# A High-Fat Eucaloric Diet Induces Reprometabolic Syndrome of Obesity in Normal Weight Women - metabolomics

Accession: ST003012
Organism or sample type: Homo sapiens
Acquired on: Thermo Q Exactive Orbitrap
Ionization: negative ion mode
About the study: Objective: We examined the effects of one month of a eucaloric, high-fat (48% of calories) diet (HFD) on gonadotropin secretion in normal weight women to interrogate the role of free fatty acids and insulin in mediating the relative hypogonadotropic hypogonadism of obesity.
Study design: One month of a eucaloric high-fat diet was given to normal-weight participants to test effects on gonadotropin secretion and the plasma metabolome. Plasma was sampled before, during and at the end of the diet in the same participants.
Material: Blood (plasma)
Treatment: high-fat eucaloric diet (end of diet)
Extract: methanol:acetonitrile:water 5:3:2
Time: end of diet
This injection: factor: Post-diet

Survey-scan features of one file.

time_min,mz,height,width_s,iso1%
0.08,94.979,2.5e6,3,-
0.11,94.979,3.1e6,6,-
0.14,83.024,1.3e6,3,-
0.15,140.985,1.2e6,6,-
0.16,94.979,2.7e6,6,-
0.21,116.927,6.2e6,20,0
0.23,94.979,2.7e6,2,-
0.27,94.979,2.9e6,3,-
0.31,94.979,2.7e6,8,-
0.32,140.985,1.1e6,14,-
0.40,83.024,1.5e6,2,-
0.48,348.001,2.1e7,2,-
0.48,344.006,7.5e6,2,6
0.48,695.014,1.9e6,1,66
0.48,342.998,9.0e5,2,-
0.48,698.010,7.0e5,2,-
0.48,699.007,5.0e5,2,33
0.49,347.003,6.8e7,3,-
0.49,172.997,4.0e7,3,13
0.49,348.999,2.4e7,3,13
0.49,173.995,1.4e7,3,11
0.49,171.498,3.8e6,2,11
0.49,174.994,2.1e6,3,11
0.49,352.997,1.4e6,4,-
0.49,258.016,1.4e6,3,-
0.49,302.006,1.0e6,3,-
0.49,512.022,8.5e5,2,54
0.49,513.021,7.2e5,3,44
0.49,175.993,7.0e5,3,-
0.49,260.011,4.5e5,3,-
0.50,339.014,4.2e5,2,-
0.50,329.532,2.0e6,2,-
0.50,677.041,1.9e6,4,44
0.50,503.036,1.4e6,2,40
0.50,338.017,8.6e5,3,22
0.50,668.055,5.2e5,2,75
0.50,353.996,4.7e5,5,-
0.50,327.015,4.1e5,2,-
0.51,164.011,2.9e8,2,11
0.51,329.031,1.0e8,2,10
0.51,166.007,6.1e6,2,13
0.51,261.073,4.5e6,3,10
0.51,659.069,3.7e6,2,22
0.51,173.499,2.8e6,3,18
0.51,333.024,2.2e6,2,10
0.51,319.008,2.1e6,3,7
0.51,165.009,1.8e6,2,18
0.51,494.050,1.7e6,2,44
0.51,284.033,1.5e6,2,11
0.51,351.998,1.4e6,5,-
0.51,168.006,6.0e5,2,-
0.51,157.097,5.3e5,3,-
0.51,187.072,5.0e5,2,-
0.51,86.023,4.2e5,4,-
0.51,291.084,1.7e8,3,10
0.51,96.959,2.1e7,2,-
0.51,145.037,2.0e7,2,1
0.51,389.051,6.0e6,2,13
0.51,156.022,5.9e6,2,10
0.51,123.042,5.1e6,2,-
0.51,289.068,2.3e6,4,10
0.51,145.539,2.1e6,2,-
0.51,621.122,2.1e6,2,26
0.51,164.509,1.9e6,2,-
0.51,353.011,1.8e6,3,12
0.51,426.997,1.7e6,2,12
0.51,233.078,1.6e6,4,11
0.51,201.088,1.6e6,3,9
0.51,143.082,1.0e6,2,-
0.51,639.095,7.9e5,4,44
0.51,157.021,7.7e5,3,-
0.51,98.954,7.7e5,2,-
0.51,158.105,6.5e5,2,-
0.51,114.055,6.4e5,3,-
0.51,123.544,5.7e5,2,-
0.51,194.927,5.0e5,2,-
0.51,176.001,4.9e5,3,-
0.51,72.771,4.6e5,3,-
0.51,375.036,4.6e5,2,-
0.51,129.018,4.6e5,3,-
0.51,444.970,4.2e5,2,-
0.51,245.078,4.2e5,4,-
0.52,313.053,7.0e6,3,20
0.52,112.936,1.0e6,2,-
0.52,636.086,8.1e5,3,30
0.52,173.008,7.1e5,2,-
0.52,672.063,6.2e5,2,19
0.53,191.019,1.2e7,4,7
0.53,146.045,1.7e6,2,-
0.53,215.067,1.4e6,4,-
0.53,402.954,5.4e5,3,-
0.53,674.033,4.8e5,4,-
0.53,184.985,4.8e5,4,-
0.53,111.007,4.6e5,4,-
0.54,96.968,1.0e7,2,-
0.54,144.869,1.8e6,3,-
0.54,427.008,1.1e6,2,14
0.54,146.866,1.9e6,3,-
0.54,148.863,6.4e5,3,-
0.55,130.956,8.8e5,5,-
